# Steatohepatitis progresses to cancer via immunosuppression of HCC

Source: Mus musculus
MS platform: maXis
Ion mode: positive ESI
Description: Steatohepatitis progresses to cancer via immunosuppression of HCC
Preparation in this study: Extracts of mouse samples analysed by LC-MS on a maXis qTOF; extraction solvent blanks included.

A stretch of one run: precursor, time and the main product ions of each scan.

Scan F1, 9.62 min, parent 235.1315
(83.0831 12)|(85.1003 20)|(95.0830 16)|(100.0306 17)|(117.0257 15)|(117.9575 21)|(144.0343 20)|(147.9710 12)|(164.9812 27)|(176.9765 21)|(187.9963 69)|(189.9974 100)|(191.9897 46)|(210.0049 32)

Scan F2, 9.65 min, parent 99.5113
(78.9983 60)|(87.0044 87)|(88.0022 53)|(96.0080 100)|(97.0102 98)

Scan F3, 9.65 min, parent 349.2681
(81.0697 10)|(97.0993 5)|(135.1141 4)|(173.1372 8)|(199.1489 5)|(218.8917 5)|(259.0368 5)|(274.1157 5)|(313.2038 6)|(323.2271 5)|(329.1636 5)|(331.2101 10)|(332.9544 5)|(349.2713 100)

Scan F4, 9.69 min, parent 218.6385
(83.0831 6)|(89.0405 7)|(112.9872 8)|(127.1131 8)|(131.0007 28)|(135.1139 13)|(149.0093 72)|(150.0089 8)|(160.9913 10)|(167.0230 34)|(207.1323 100)|(208.1350 9)|(216.1289 8)|(217.0997 37)

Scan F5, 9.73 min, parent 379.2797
(95.0853 2)|(112.0281 3)|(167.0782 2)|(195.1259 2)|(223.0480 3)|(290.2337 3)|(339.2189 7)|(340.2187 2)|(365.3574 2)|(376.7706 21)|(377.2722 12)|(377.3172 2)|(377.7751 6)|(379.2795 100)

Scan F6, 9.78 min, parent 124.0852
(83.0525 7)|(90.9473 5)|(115.9602 3)|(124.0857 100)

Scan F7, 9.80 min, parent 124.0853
(84.9594 6)|(124.0855 100)

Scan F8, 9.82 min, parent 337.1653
(131.0019 6)|(140.9846 5)|(167.0056 6)|(170.9931 6)|(174.9870 11)|(189.0020 13)|(190.9977 7)|(198.9994 8)|(199.0279 8)|(225.0360 11)|(239.0511 8)|(319.2008 5)|(335.1541 7)|(337.1651 100)

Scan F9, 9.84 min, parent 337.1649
(140.9815 6)|(142.9944 7)|(155.0009 7)|(165.0181 9)|(183.0316 7)|(184.9874 10)|(189.0013 23)|(191.0018 6)|(193.0523 6)|(203.0209 7)|(211.0232 16)|(226.0446 7)|(335.1593 17)|(337.1662 100)

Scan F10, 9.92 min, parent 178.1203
(91.0534 10)|(119.0473 29)|(121.0749 10)|(124.8611 8)|(135.9199 4)|(153.9372 12)|(162.9703 9)|(178.1184 100)

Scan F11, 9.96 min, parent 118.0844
(94.9425 12)|(118.0823 100)

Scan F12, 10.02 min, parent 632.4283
(137.0567 6)|(143.8126 4)|(173.0233 4)|(198.0473 17)|(216.0607 100)|(216.9511 4)|(217.0640 6)|(224.9218 5)|(262.8842 4)|(327.2976 6)|(493.1511 5)|(501.2625 6)|(600.1407 4)|(632.4221 12)

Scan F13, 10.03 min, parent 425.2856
(87.0457 5)|(98.9833 7)|(111.1191 6)|(121.0996 5)|(136.0768 6)|(137.9649 6)|(155.0090 6)|(199.0889 7)|(220.9269 6)|(273.1896 6)|(274.9736 6)|(411.7324 7)|(417.3096 7)|(425.2853 100)

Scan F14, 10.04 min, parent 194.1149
(135.0419 21)|(166.9820 7)|(169.9464 13)|(194.1145 100)

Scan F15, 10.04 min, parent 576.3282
(119.0830 100)|(120.0842 17)|(149.0594 9)|(159.0796 8)|(189.8730 8)|(263.1228 21)|(397.1903 9)|(436.8411 9)|(493.2570 8)|(531.2735 88)|(532.2729 22)|(533.2647 10)|(574.3618 8)|(576.3334 33)

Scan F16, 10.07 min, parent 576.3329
(101.0695 18)|(119.0843 100)|(120.0855 16)|(133.0643 24)|(135.0782 12)|(237.1725 10)|(263.1232 39)|(293.2916 12)|(397.2017 12)|(531.2685 99)|(532.2791 25)|(547.7249 10)|(573.3777 14)|(576.3292 42)

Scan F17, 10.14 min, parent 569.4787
(97.0985 28)|(217.1955 23)|(235.2032 12)|(245.2255 14)|(253.2132 100)|(263.2366 15)|(271.2241 34)|(281.2458 45)|(282.2700 13)|(299.2505 23)|(300.2875 58)|(310.3051 16)|(367.2772 17)|(569.4821 13)

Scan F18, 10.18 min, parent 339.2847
(105.0731 16)|(139.9969 13)|(158.9995 7)|(195.0900 15)|(234.8810 6)|(235.0957 7)|(272.2366 4)|(274.1860 7)|(277.1293 8)|(296.1419 6)|(322.9486 6)|(337.1638 7)|(337.2655 22)|(339.2817 100)

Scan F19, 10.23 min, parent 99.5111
(88.0028 100)|(97.0094 99)

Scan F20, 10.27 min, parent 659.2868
(166.9806 3)|(175.9822 2)|(177.1194 2)|(216.9644 2)|(331.2365 3)|(359.0930 2)|(374.9133 3)|(391.1249 3)|(408.2903 2)|(600.4042 3)|(639.3060 8)|(652.1026 3)|(657.5547 3)|(659.2901 100)

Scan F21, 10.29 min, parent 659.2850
(151.1046 8)|(216.0715 8)|(245.1669 8)|(300.8719 8)|(355.8481 8)|(379.2747 8)|(411.3580 7)|(462.7386 9)|(467.2097 7)|(500.8907 8)|(583.2432 8)|(655.4812 10)|(657.4617 15)|(659.2847 100)

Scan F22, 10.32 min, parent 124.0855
(80.0495 2)|(84.9593 3)|(115.9638 4)|(124.0839 100)

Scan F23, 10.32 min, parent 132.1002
(86.0962 68)|(87.1028 5)|(92.8969 4)|(97.0118 7)|(115.9615 6)|(116.9693 5)|(119.0253 6)|(121.9663 9)|(132.0997 100)

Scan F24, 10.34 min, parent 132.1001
(86.0966 100)|(88.0044 27)|(89.9996 10)|(109.0182 13)|(111.0205 16)|(115.9604 6)|(121.0190 11)|(132.0981 41)

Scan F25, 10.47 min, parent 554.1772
(207.0293 11)|(223.0599 63)|(224.0616 18)|(225.0420 44)|(266.9955 15)|(281.0490 16)|(285.0056 33)|(297.0802 18)|(299.0586 61)|(355.0672 51)|(356.0642 14)|(371.0996 100)|(372.0996 31)|(373.0968 12)

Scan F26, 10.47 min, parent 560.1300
(224.0644 9)|(225.0413 10)|(300.0767 6)|(301.0610 5)|(302.0621 6)|(358.0717 6)|(372.0995 6)|(373.1030 10)|(374.0985 13)|(375.0981 6)|(376.0907 6)|(378.2882 16)|(557.3975 9)|(560.1314 100)

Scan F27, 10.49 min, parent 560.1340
(151.0436 17)|(225.0371 40)|(226.0452 23)|(227.0192 17)|(232.8692 17)|(302.0536 29)|(325.2763 19)|(361.0085 28)|(373.1133 40)|(378.2851 27)|(388.7747 19)|(503.1969 17)|(557.3865 31)|(560.1298 100)

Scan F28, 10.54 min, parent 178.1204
(91.0566 12)|(119.0479 17)|(137.9230 6)|(150.1147 9)|(178.1198 100)

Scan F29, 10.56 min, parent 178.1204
(95.0587 4)|(119.0484 15)|(121.0603 6)|(121.0763 6)|(128.9627 6)|(153.9437 12)|(155.9717 8)|(178.1188 100)

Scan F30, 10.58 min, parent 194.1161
(135.0422 35)|(143.9669 9)|(151.0918 5)|(172.9112 11)|(186.9562 8)|(188.9720 11)|(190.9803 4)|(194.1141 100)
